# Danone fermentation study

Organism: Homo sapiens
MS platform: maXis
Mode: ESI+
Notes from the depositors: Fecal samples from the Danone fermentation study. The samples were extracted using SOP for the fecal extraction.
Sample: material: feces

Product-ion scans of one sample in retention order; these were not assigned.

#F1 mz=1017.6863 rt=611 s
[1017.6913, 999]
[226.9530, 137]
[995.1856, 92]
[995.6675, 72]
[1015.7034, 50]
[737.5096, 44]
[183.0655, 40]
[184.8839, 37]
[255.1586, 36]
[902.0101, 36]
[158.9679, 34]
[1015.0306, 34]
[389.2513, 33]
[268.9709, 32]
[989.1743, 31]
[242.9314, 30]
[994.6798, 30]
[226.9193, 29]
[363.9070, 27]
[1013.4589, 27]
[805.8267, 26]
[1011.4048, 26]
[1015.2310, 26]
[474.2928, 26]
[754.9263, 26]
[746.8862, 25]
[930.6127, 25]
[988.6547, 25]

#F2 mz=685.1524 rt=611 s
[681.4684, 999]
[226.9533, 635]
[683.4511, 635]
[685.1578, 629]
[389.2614, 602]
[331.2285, 491]
[667.7997, 431]
[445.2818, 425]
[305.8658, 414]
[563.3829, 376]
[679.4631, 376]
[438.2963, 370]
[467.3109, 364]
[213.1133, 326]

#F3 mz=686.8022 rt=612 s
[686.8029, 999]
[685.1457, 25]
[684.4568, 13]
[81.0317, 12]
[226.9537, 10]
[87.0455, 10]
[667.7891, 9]
[679.4761, 9]
[267.1793, 8]
[621.4180, 7]
[683.9680, 7]
[363.9236, 7]
[679.8156, 7]
[244.1654, 7]
[286.8527, 7]
[668.1256, 7]
[157.1224, 6]
[247.8336, 6]
[306.2076, 6]
[325.2206, 6]
[667.4501, 6]
[233.1772, 6]

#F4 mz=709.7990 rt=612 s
[687.1393, 999]
[686.8044, 818]
[687.4697, 537]
[686.1198, 253]
[687.8062, 251]
[686.4625, 221]
[365.1324, 115]
[688.1302, 88]
[226.9538, 63]
[688.4676, 60]
[706.8300, 59]
[707.4777, 57]
[687.3563, 43]
[706.4829, 43]
[706.1631, 42]
[387.2339, 36]
[158.9649, 36]
[692.8919, 33]
[677.9582, 33]
[705.8195, 33]
[366.1607, 30]
[680.9878, 29]
[434.9312, 28]
[467.4222, 28]
[707.8060, 28]
[707.2274, 26]
[336.9309, 26]
[681.8679, 26]

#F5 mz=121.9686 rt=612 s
[121.9665, 999]
[122.0960, 461]
[121.0880, 55]
[122.0312, 34]

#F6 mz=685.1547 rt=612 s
[389.2566, 999]
[226.9530, 937]
[117.0894, 851]
[267.1765, 827]
[679.4580, 773]
[680.4822, 757]
[505.3336, 750]
[325.2133, 734]
[447.2901, 718]
[87.0449, 710]
[247.8301, 703]
[273.1859, 687]
[621.4124, 640]
[175.1301, 609]
[302.2042, 586]
[445.2814, 586]
[683.4409, 578]
[563.3720, 546]
[681.4872, 539]
[682.2673, 531]

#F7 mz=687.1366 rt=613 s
[687.1382, 999]
[685.4371, 79]
[685.1476, 16]
[667.4570, 8]
[247.8282, 8]
[667.8015, 8]
[306.2089, 8]
[81.0301, 7]
[438.2879, 7]
[467.3031, 6]
[186.1246, 6]
[157.1237, 6]
[684.8042, 6]
[243.9455, 6]
[409.2662, 6]
[503.3122, 6]
[389.2515, 5]
[619.4106, 5]
[684.4713, 5]
[496.3266, 5]
[680.4645, 5]

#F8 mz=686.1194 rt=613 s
[686.1221, 999]
[226.9516, 100]
[684.4570, 74]
[667.7884, 64]
[679.4614, 64]
[325.2201, 59]
[117.0914, 52]
[683.4297, 48]
[371.2286, 45]
[87.0448, 44]
[621.4104, 43]
[389.2510, 41]
[409.2642, 40]
[563.3679, 38]
[668.1279, 38]
[622.4490, 38]
[380.2444, 37]
[267.1754, 36]
[681.9142, 36]
[619.4033, 35]
[574.3951, 34]
[680.4696, 34]

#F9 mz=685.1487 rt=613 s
[683.4556, 999]
[679.4726, 956]
[175.1318, 942]
[671.1305, 892]
[226.9511, 842]
[505.3283, 828]
[371.2378, 771]
[389.2508, 771]
[467.3129, 728]
[380.2411, 678]
[438.2784, 678]
[496.3228, 642]
[247.8280, 621]
[302.2033, 607]
[681.4614, 592]
[554.8819, 549]
[447.2921, 542]
[429.2852, 528]
[561.3570, 514]
[621.4177, 507]

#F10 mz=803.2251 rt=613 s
[803.2203, 999]
[226.9521, 625]
[430.9139, 249]
[362.9262, 226]
[158.9636, 172]
[566.8907, 156]
[498.9016, 142]
[801.5583, 139]
[801.2321, 93]
[87.0445, 90]
[799.5649, 82]
[294.9413, 80]
[800.5333, 71]
[778.5138, 70]
[687.1442, 60]
[200.9509, 59]
[136.1139, 55]
[502.9328, 50]
[765.3743, 50]
[669.0110, 48]
[748.8307, 47]
[628.4423, 46]
[634.8839, 46]
[643.4514, 46]
[227.9555, 45]
[707.4879, 45]
[769.5098, 45]
[569.8546, 44]

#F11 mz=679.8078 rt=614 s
[365.1352, 999]
[677.4150, 657]
[337.1067, 629]
[676.7834, 519]
[677.1222, 465]
[366.1385, 336]
[117.0896, 213]
[267.1771, 209]
[247.8280, 197]
[305.8756, 183]
[226.9496, 163]
[563.3647, 148]
[467.3023, 141]
[215.1427, 134]
[409.7607, 134]
[409.2708, 132]
[306.1991, 129]
[338.1048, 127]
[380.2462, 117]
[342.2285, 115]
[525.3470, 111]
[677.7833, 106]
[678.1214, 104]
[175.1321, 103]
[287.1869, 103]
[325.2162, 103]
[438.7898, 94]
[487.3246, 92]

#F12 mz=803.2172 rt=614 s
[803.2247, 999]
[226.9521, 599]
[430.9125, 134]
[362.9268, 130]
[800.5235, 99]
[498.9028, 95]
[227.9500, 67]
[566.8936, 66]
[800.4421, 63]
[801.4282, 56]
[140.1407, 51]
[136.1104, 47]
[158.9626, 45]
[801.6866, 45]
[801.5586, 44]
[736.4749, 42]
[783.5323, 41]
[664.2510, 41]
[801.0817, 40]
[784.2317, 36]
[634.8741, 35]
[801.2373, 35]
[90.9766, 35]
[315.8676, 35]
[346.8463, 35]
[687.3419, 35]
[799.4844, 35]
[787.5216, 34]

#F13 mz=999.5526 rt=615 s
[337.1041, 999]
[338.1077, 188]
[685.4392, 166]
[686.4407, 76]
[687.4407, 23]
[226.9511, 20]
[999.5602, 18]
[339.1095, 18]
[430.9098, 12]
[337.0255, 10]

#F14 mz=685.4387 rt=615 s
[685.4387, 999]
[389.2570, 6]

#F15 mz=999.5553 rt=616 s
[337.1053, 999]
[338.1091, 209]
[685.4377, 166]
[686.4442, 67]
[339.1129, 28]
[226.9512, 27]
[687.4498, 23]
[999.5442, 11]

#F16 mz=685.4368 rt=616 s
[685.4366, 999]
[685.8101, 5]

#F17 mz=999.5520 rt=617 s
[337.1046, 999]
[338.1068, 226]
[685.4371, 186]
[686.4415, 79]
[687.4406, 30]
[339.1124, 23]
[226.9519, 21]
[999.5602, 17]
[341.2300, 13]

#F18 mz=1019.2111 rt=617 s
[1019.2093, 999]
[1017.6839, 208]
[226.9495, 32]
[1016.7316, 29]
[355.2841, 19]
[1017.5590, 17]
[995.1797, 16]
[1016.2451, 16]
[994.6639, 14]
[355.2432, 10]
[988.6600, 10]
[158.9621, 9]
[679.4678, 9]
[1015.6921, 9]
[995.6687, 9]
[216.9238, 8]
[331.2164, 8]
[853.5990, 8]
[795.5459, 8]
[1015.1920, 8]
[967.6501, 7]
[1017.1392, 7]
[1017.2333, 7]
[87.0438, 7]
[1017.4915, 7]
[145.0876, 7]
[1016.3220, 6]
[362.9314, 6]

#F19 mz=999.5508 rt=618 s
[337.1040, 999]
[338.1066, 201]
[685.4376, 156]
[686.4410, 76]
[226.9524, 40]
[339.1137, 23]
[999.5479, 22]
[687.4459, 21]

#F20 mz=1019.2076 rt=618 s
[1019.2088, 999]
[1017.6826, 155]
[1016.7307, 30]
[1016.2241, 27]
[1017.2369, 24]
[226.9525, 18]
[1015.7219, 14]
[430.9193, 12]
[995.1813, 12]
[994.6686, 12]
[995.6746, 12]
[1016.0345, 8]
[1017.5312, 8]
[158.9622, 7]
[329.1953, 7]
[566.8985, 7]
[795.5444, 7]
[337.1082, 6]
[1015.2106, 6]
[621.4107, 6]
[186.1257, 6]
[989.1560, 6]
[702.8630, 6]
[1011.0663, 6]
[355.2896, 5]
[685.4343, 5]

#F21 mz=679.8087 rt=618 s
[365.1368, 999]
[677.4127, 649]
[337.1035, 509]
[226.9516, 482]
[664.4528, 378]
[438.2908, 299]
[247.8272, 293]
[663.4524, 287]
[267.1744, 266]
[447.2892, 263]
[551.3262, 261]
[389.2536, 258]
[467.3118, 254]
[621.4201, 254]
[351.2194, 252]
[117.0905, 236]
[607.3942, 224]
[676.7855, 224]
[305.8688, 222]
[371.2399, 218]
[438.7853, 205]
[439.1927, 205]
[90.9755, 203]
[467.8133, 197]
[496.3376, 197]
[437.2743, 185]
[175.1304, 181]
[248.1624, 181]

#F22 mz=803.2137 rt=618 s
[803.2172, 999]
[226.9519, 379]
[430.9198, 125]
[362.9163, 116]
[137.1158, 87]
[158.9643, 86]
[136.1131, 82]
[498.9046, 68]
[783.1854, 63]
[140.1423, 61]
[801.5767, 60]
[800.5513, 53]
[686.8196, 48]
[138.1029, 36]
[566.8843, 36]
[711.6034, 36]
[525.3503, 35]
[799.5244, 32]
[799.5706, 32]
[783.8607, 31]
[90.9790, 31]
[305.8743, 30]
[654.5829, 26]
[760.5291, 26]
[364.2101, 26]
[603.3580, 26]
[794.7429, 26]
[800.9765, 25]

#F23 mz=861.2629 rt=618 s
[861.2652, 999]
[226.9511, 135]
[859.6127, 87]
[158.9633, 76]
[858.5825, 75]
[802.8784, 69]
[803.2234, 64]
[803.5571, 48]
[859.2748, 48]
[505.3272, 43]
[196.1813, 43]
[847.7939, 39]
[858.6617, 39]
[216.9202, 35]
[525.3528, 33]
[455.9779, 32]
[857.5745, 32]
[858.0381, 32]
[641.9348, 31]
[858.9534, 31]
[842.5760, 29]
[554.8816, 29]
[829.6380, 28]
[312.8817, 27]
[840.2319, 27]
[847.9720, 27]
[326.9565, 26]
[351.6750, 26]

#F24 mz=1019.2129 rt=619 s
[1019.2088, 999]
[1017.6855, 114]
[1016.7301, 47]
[1016.2242, 30]
[226.9506, 27]
[1015.2205, 14]
[1017.2589, 13]
[995.1970, 10]
[1015.7515, 9]
[87.0448, 9]
[988.6603, 9]
[996.1699, 9]
[1015.7097, 9]
[795.5413, 9]
[563.3787, 8]
[679.4553, 6]
[1017.4891, 6]
[860.9308, 5]
[355.2800, 5]
[967.1533, 5]

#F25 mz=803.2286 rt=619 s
[803.2233, 999]
[226.9521, 393]
[430.9141, 122]
[362.9306, 118]
[158.9627, 95]
[801.5685, 74]
[136.1094, 71]
[498.9045, 65]
[140.1431, 58]
[783.8701, 45]
[566.8976, 39]
[799.5416, 35]
[363.9155, 32]
[445.2786, 32]
[635.8708, 30]
[737.5202, 29]
[157.1197, 29]
[748.4669, 29]
[273.1862, 28]
[745.4133, 28]
[783.5095, 28]
[81.0322, 27]
[496.3203, 27]
[687.1348, 27]
[460.2944, 27]
[778.5410, 27]
[789.7937, 26]
[737.1559, 25]

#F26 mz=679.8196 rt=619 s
[365.1385, 999]
[677.4062, 640]
[337.0995, 316]
[366.1406, 291]
[663.4573, 268]
[409.2707, 202]
[496.3306, 186]
[467.3075, 182]
[563.3804, 180]
[677.1259, 170]
[438.2821, 141]
[677.4789, 133]
[247.8334, 130]
[380.7504, 129]
[495.2720, 122]
[607.3907, 122]
[380.2451, 120]
[496.8338, 120]
[675.9502, 119]
[447.2927, 117]
[389.2465, 114]
[621.4167, 114]
[101.0970, 111]
[226.9503, 110]
[338.1096, 108]
[438.8032, 105]
[468.3151, 101]
[90.9765, 95]

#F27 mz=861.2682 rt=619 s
[861.2675, 999]
[226.9488, 97]
[859.6186, 56]
[857.5759, 44]
[795.5596, 37]
[858.6641, 37]
[216.9244, 35]
[158.9631, 33]
[670.4662, 32]
[803.5530, 32]
[841.9025, 32]
[826.2242, 31]
[583.4160, 28]
[686.4846, 27]
[841.2300, 25]
[859.2912, 24]
[803.2381, 24]
[286.8583, 23]
[745.4987, 23]
[841.5771, 23]
[859.4902, 23]
[200.1572, 22]
[797.5333, 22]
[661.4479, 21]
[283.0577, 21]
[751.2295, 21]
[783.5133, 21]
[803.8806, 21]

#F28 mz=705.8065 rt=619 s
[686.8022, 999]
[687.1380, 761]
[226.9511, 503]
[687.4736, 443]
[430.9154, 397]
[705.8033, 286]
[687.8167, 224]
[362.9237, 125]
[365.1363, 103]
[158.9641, 83]
[90.9767, 69]
[686.1331, 54]
[566.8826, 53]
[294.9387, 51]
[498.9005, 51]
[686.4430, 47]
[634.8679, 45]
[703.8198, 44]
[366.1339, 42]
[431.9210, 37]
[702.5005, 36]
[162.9943, 35]
[499.9087, 33]
[681.5102, 33]
[686.9146, 30]
[242.9256, 28]
[688.1437, 28]
[678.4363, 27]

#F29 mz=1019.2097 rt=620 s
[1019.2099, 999]
[1017.6869, 86]
[1016.7219, 32]
[226.9533, 29]
[1016.2244, 24]
[1017.2343, 19]
[994.6878, 12]
[1015.2003, 10]
[430.9148, 10]
[995.1892, 8]
[1015.7456, 8]
[362.9213, 8]
[719.8482, 7]
[355.2840, 6]
[795.5486, 6]
[737.5110, 6]
[1017.3412, 6]
[117.0915, 5]
[989.6793, 5]
[1011.8771, 5]
[930.9289, 5]
[744.8604, 5]
[989.1939, 5]

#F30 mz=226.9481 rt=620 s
[90.9766, 999]
[158.9639, 390]
[226.9476, 42]
[164.9245, 16]
[144.1019, 14]
[119.9742, 12]
[167.1768, 12]
[97.1048, 11]
[158.9254, 11]
[172.9920, 11]
[159.9626, 10]

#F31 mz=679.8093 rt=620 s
[365.1358, 999]
[337.1058, 519]
[677.4106, 489]
[663.4530, 269]
[438.2892, 239]
[677.1340, 201]
[286.8612, 179]
[117.0892, 166]
[226.9510, 158]
[380.2436, 149]
[467.3188, 146]
[525.3503, 145]
[409.2649, 139]
[366.1383, 137]
[338.1029, 135]
[186.1244, 134]
[99.0835, 132]
[554.3710, 132]
[439.1992, 123]
[371.2396, 117]
[563.3834, 109]
[247.8246, 107]
[306.2076, 107]
[233.1743, 105]
[438.7849, 98]
[466.3016, 98]
[631.4005, 92]
[676.7922, 91]

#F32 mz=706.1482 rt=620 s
[687.1376, 999]
[686.8026, 741]
[226.9514, 558]
[706.1436, 454]
[687.4734, 379]
[365.1371, 250]
[430.9108, 210]
[687.8091, 201]
[158.9642, 153]
[362.9256, 110]
[704.4791, 94]
[498.8977, 75]
[366.1366, 69]
[294.9396, 67]
[688.1631, 63]
[566.8774, 52]
[686.4554, 52]
[336.9369, 50]
[226.9236, 48]
[703.4760, 44]
[686.1055, 42]
[687.0548, 41]
[683.4594, 40]
[227.9546, 39]
[430.8620, 38]
[704.1719, 35]
[298.9652, 32]
[437.2757, 32]

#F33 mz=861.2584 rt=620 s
[861.2657, 999]
[226.9544, 148]
[362.9295, 71]
[859.0787, 54]
[857.6686, 44]
[158.9645, 42]
[803.2009, 33]
[857.5797, 33]
[687.8070, 32]
[802.8875, 31]
[556.8621, 30]
[803.5507, 30]
[853.0704, 29]
[853.6017, 29]
[859.6030, 28]
[583.3973, 28]
[841.9277, 25]
[422.8839, 24]
[624.9119, 24]
[859.0205, 24]
[447.2903, 24]
[524.8450, 22]
[858.1062, 22]
[587.5527, 20]
[351.8734, 20]
[448.9208, 20]
[705.4707, 19]
[227.9623, 19]

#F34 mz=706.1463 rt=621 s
[687.1380, 999]
[686.8052, 804]
[706.1474, 591]
[687.4724, 559]
[226.9511, 508]
[430.9131, 318]
[362.9221, 196]
[158.9632, 170]
[365.1323, 163]
[687.8099, 159]
[566.8956, 103]
[498.9066, 78]
[704.4730, 67]
[704.4412, 64]
[688.1420, 61]
[366.1402, 53]
[703.8062, 40]
[686.7264, 30]
[688.0925, 29]
[431.9170, 29]
[686.4200, 29]
[90.9754, 28]
[502.9439, 27]
[227.9572, 26]
[690.4589, 26]
[669.4260, 24]
[690.4177, 24]
[302.2014, 23]

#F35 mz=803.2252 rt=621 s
[803.2214, 999]
[226.9513, 391]
[430.9167, 145]
[158.9641, 113]
[362.9276, 83]
[498.8999, 51]
[801.0422, 48]
[294.9330, 45]
[687.1361, 43]
[325.2187, 41]
[801.5967, 40]
[800.6370, 38]
[634.8871, 35]
[800.5331, 34]
[800.4772, 31]
[800.7416, 31]
[799.6143, 30]
[90.9755, 30]
[799.5087, 30]
[207.1196, 28]
[390.2185, 27]
[760.5108, 27]
[726.9209, 26]
[226.9154, 25]
[268.9561, 24]
[345.2397, 24]
[276.8528, 23]
[305.8823, 23]

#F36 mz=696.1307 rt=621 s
[696.1360, 999]
[158.9642, 413]
[226.9525, 330]
[693.4620, 302]
[693.4967, 281]
[680.7047, 213]
[694.4705, 151]
[216.9206, 146]
[692.1309, 127]
[692.4846, 124]
[663.7512, 122]
[352.9012, 116]
[420.8832, 116]
[422.8824, 113]
[430.9127, 108]
[527.0836, 105]
[315.2028, 103]
[694.3792, 100]
[97.0664, 97]
[337.1031, 97]
[680.9756, 95]
[288.9493, 92]
[379.1497, 92]

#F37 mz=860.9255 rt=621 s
[860.9305, 999]
[226.9498, 246]
[158.9612, 100]
[857.6650, 97]
[216.9257, 95]
[802.8830, 65]
[803.2295, 61]
[858.5783, 60]
[201.0719, 59]
[560.8642, 58]
[842.2440, 55]
[634.8868, 54]
[859.2787, 53]
[556.8541, 49]
[612.4225, 48]
[81.0359, 47]
[686.7946, 47]
[857.5729, 47]
[447.2768, 46]
[498.8938, 45]
[488.8806, 44]
[841.5778, 44]
[409.2602, 43]
[858.6567, 43]
[200.1249, 42]
[340.9680, 42]
[739.0325, 42]
[858.9304, 42]

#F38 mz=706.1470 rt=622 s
[687.1368, 999]
[706.1528, 922]
[686.8056, 812]
[226.9506, 662]
[687.4725, 581]
[430.9144, 575]
[365.1370, 186]
[362.9245, 160]
[158.9640, 157]
[687.8069, 141]
[704.4738, 97]
[498.8991, 96]
[688.1472, 82]
[566.8947, 77]
[686.1253, 60]
[431.9142, 55]
[294.9410, 49]
[686.4421, 48]
[687.3709, 44]
[703.8347, 44]
[702.4746, 40]
[704.1566, 38]
[243.9424, 35]
[502.9358, 33]
[401.9414, 32]
[664.1084, 29]
[117.0908, 29]
[203.1368, 29]

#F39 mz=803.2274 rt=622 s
[803.2252, 999]
[226.9520, 236]
[800.5419, 122]
[430.9158, 89]
[136.1120, 88]
[362.9358, 76]
[498.8919, 75]
[294.9385, 74]
[783.5311, 59]
[801.5668, 58]
[799.4587, 48]
[687.1542, 46]
[158.9623, 40]
[163.0004, 40]
[783.8758, 39]
[686.8047, 36]
[800.9963, 33]
[798.6547, 32]
[687.4800, 31]
[774.1497, 31]
[566.8949, 30]
[784.2482, 29]
[148.9828, 28]
[791.7215, 28]
[801.0513, 28]
[801.6688, 28]
[230.9795, 27]
[481.8149, 27]

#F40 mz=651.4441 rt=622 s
[337.1051, 999]
[651.4429, 382]
[338.1051, 245]
[648.4468, 205]
[226.9517, 169]
[649.4107, 114]
[649.4379, 89]
[648.0915, 65]
[648.7967, 62]
[447.8994, 60]
[379.9269, 53]
[368.3599, 50]
[379.9149, 49]
[632.4280, 49]
[473.9741, 43]
[158.9627, 42]
[648.3608, 42]
[336.6818, 41]
[649.3450, 41]
[90.9761, 40]
[178.0135, 40]
[646.0727, 38]
[90.9621, 35]
[122.1011, 35]
[243.9358, 35]
[352.2227, 35]
[264.1679, 34]
[337.0528, 34]

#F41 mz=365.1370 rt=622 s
[365.1362, 999]
[90.9773, 174]
[226.9530, 165]
[158.9649, 102]
[363.2462, 25]
[257.1290, 8]
[243.0904, 7]
[363.1835, 7]
[158.9403, 6]
[228.9403, 5]

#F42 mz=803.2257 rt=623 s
[803.2249, 999]
[226.9524, 287]
[430.9174, 160]
[801.5684, 67]
[158.9647, 62]
[362.9272, 58]
[409.2937, 33]
[136.1148, 33]
[227.9568, 32]
[498.8894, 32]
[687.4825, 31]
[799.5039, 29]
[566.9092, 28]
[800.5439, 27]
[801.0474, 25]
[503.3222, 24]
[801.2272, 24]
[799.5502, 24]
[777.5267, 23]
[784.2087, 23]
[801.1893, 22]
[800.0844, 22]
[243.9489, 21]
[686.8134, 21]
[733.7874, 21]
[782.0482, 21]
[801.4948, 21]

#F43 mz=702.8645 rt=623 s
[226.9509, 999]
[430.9167, 618]
[362.9243, 330]
[498.9006, 279]
[698.9463, 223]
[158.9641, 221]
[566.8910, 166]
[365.1359, 165]
[226.9146, 164]
[699.4455, 118]
[227.9574, 117]
[294.9448, 98]
[700.4918, 80]
[690.4722, 76]
[87.0451, 72]
[431.9165, 71]
[432.9129, 71]
[684.0181, 62]
[244.1513, 58]
[563.3694, 55]
[639.8638, 55]
[670.4446, 55]
[700.4536, 55]

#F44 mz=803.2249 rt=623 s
[803.2245, 999]
[226.9501, 190]
[430.9130, 85]
[362.9265, 81]
[801.5638, 67]
[800.5372, 46]
[498.9055, 40]
[783.5309, 35]
[801.2177, 30]
[801.4813, 30]
[431.9228, 29]
[137.1158, 27]
[158.9642, 25]
[256.1646, 24]
[799.7153, 23]
[140.1429, 22]
[687.1396, 22]
[801.0338, 22]
[294.9376, 21]
[363.9258, 20]
[778.5364, 20]
[783.8865, 20]
[749.7969, 19]
[801.2565, 19]
[782.8615, 18]

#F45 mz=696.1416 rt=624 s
[696.1350, 999]
[226.9528, 641]
[227.9594, 404]
[362.9267, 347]
[158.9668, 313]
[692.4727, 313]
[680.4783, 263]
[117.0901, 248]
[420.8775, 240]
[693.4689, 233]
[380.7462, 210]
[694.4692, 210]
[680.7283, 191]
[216.9247, 187]
[442.3588, 187]
[692.1394, 187]
[437.2586, 168]
[524.8406, 164]
[460.8100, 153]
[544.8678, 153]
[692.5777, 153]
[458.2848, 149]
[558.8630, 149]
[658.9359, 149]
[692.5268, 149]
[175.1302, 145]
[392.2522, 141]
[287.1847, 137]

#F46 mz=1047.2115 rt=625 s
[1047.2085, 999]
[226.9510, 269]
[430.9156, 105]
[1018.7104, 105]
[1019.2095, 102]
[362.9299, 91]
[1019.7110, 47]
[566.8849, 47]
[1044.7292, 45]
[200.9554, 43]
[301.2173, 42]
[744.8633, 39]
[1043.7316, 38]
[1017.6841, 38]
[702.8726, 36]
[223.9484, 35]
[503.9779, 35]
[158.9631, 34]
[336.9249, 33]
[1006.3032, 33]
[432.9146, 32]
[988.8633, 32]
[981.1887, 31]
[422.8909, 30]
[770.8318, 30]
[847.0944, 30]
[1021.4711, 30]
[366.1500, 29]

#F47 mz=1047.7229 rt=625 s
[1047.7129, 999]
[226.9502, 275]
[1023.6945, 92]
[362.9266, 91]
[1024.2102, 70]
[1025.2050, 68]
[430.9050, 64]
[1044.2268, 62]
[1045.2528, 59]
[158.9642, 56]
[1018.6879, 53]
[1019.2228, 52]
[1019.7294, 51]
[434.9630, 42]
[873.0863, 38]
[227.9566, 37]
[228.9486, 37]
[1018.1756, 35]
[1025.1390, 35]
[337.0956, 33]
[702.8521, 32]
[975.5132, 32]
[1006.5146, 32]
[509.8274, 29]
[1018.9182, 29]
[839.8416, 28]
[438.9310, 27]
[1044.7365, 27]

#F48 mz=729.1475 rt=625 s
[685.4373, 999]
[686.4392, 510]
[706.1437, 390]
[727.4681, 318]
[706.4827, 260]
[705.8069, 235]
[705.4683, 230]
[706.8204, 213]
[687.4502, 124]
[226.9514, 110]
[725.8332, 106]
[158.9629, 92]
[686.7964, 74]
[362.9273, 49]
[725.7996, 48]
[704.4644, 45]
[707.1485, 44]
[726.4689, 42]
[698.4490, 39]
[707.4858, 37]
[725.6738, 37]
[688.4543, 36]
[727.2762, 35]
[178.1884, 34]
[307.9550, 33]
[707.8347, 33]
[725.1576, 32]
[670.7761, 30]

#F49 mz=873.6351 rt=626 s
[559.5190, 999]
[560.5203, 487]
[226.9517, 175]
[362.9273, 61]
[561.5262, 59]
[337.1082, 58]
[158.9631, 49]
[559.4236, 45]
[498.8939, 43]
[566.8839, 41]
[870.6024, 30]
[702.8737, 25]
[265.9639, 24]
[870.1111, 23]
[430.9164, 20]
[870.4790, 20]
[854.6175, 17]
[871.2686, 17]
[850.0624, 15]
[560.8392, 14]
[870.2553, 14]
[719.5120, 14]
[871.5762, 14]
[871.6883, 14]
[417.2510, 13]
[844.0521, 13]
[850.5750, 13]
[475.3327, 12]

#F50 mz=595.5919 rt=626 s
[226.9516, 999]
[158.9668, 231]
[362.9216, 222]
[90.9766, 183]
[216.9178, 171]
[337.1077, 141]
[458.9449, 111]
[430.9134, 108]
[478.7635, 102]
[593.6152, 102]
[294.9388, 93]
[345.1135, 90]
[525.2805, 90]
[270.9758, 84]
[120.9864, 78]
[253.8843, 78]
[592.4258, 78]
[218.1264, 75]
[297.2830, 75]
[317.1233, 72]
[227.9483, 66]
[307.1507, 66]
[325.2021, 66]
[445.2213, 66]
[593.4006, 66]
[328.9230, 63]
[392.9389, 63]
[321.1475, 60]

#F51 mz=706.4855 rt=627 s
[706.4860, 999]
[226.9483, 56]
[687.1366, 48]
[430.9130, 42]
[365.1346, 33]
[686.8022, 27]
[687.4799, 24]
[362.9278, 23]
[704.4861, 18]
[703.8174, 17]
[704.1484, 16]
[366.1371, 15]
[158.9630, 15]
[704.9711, 15]
[704.8356, 14]
[704.6143, 11]
[498.8980, 10]
[294.9414, 10]
[467.3158, 10]
[687.8195, 10]
[90.9767, 10]
[690.4725, 9]
[704.2817, 9]
[634.8688, 9]
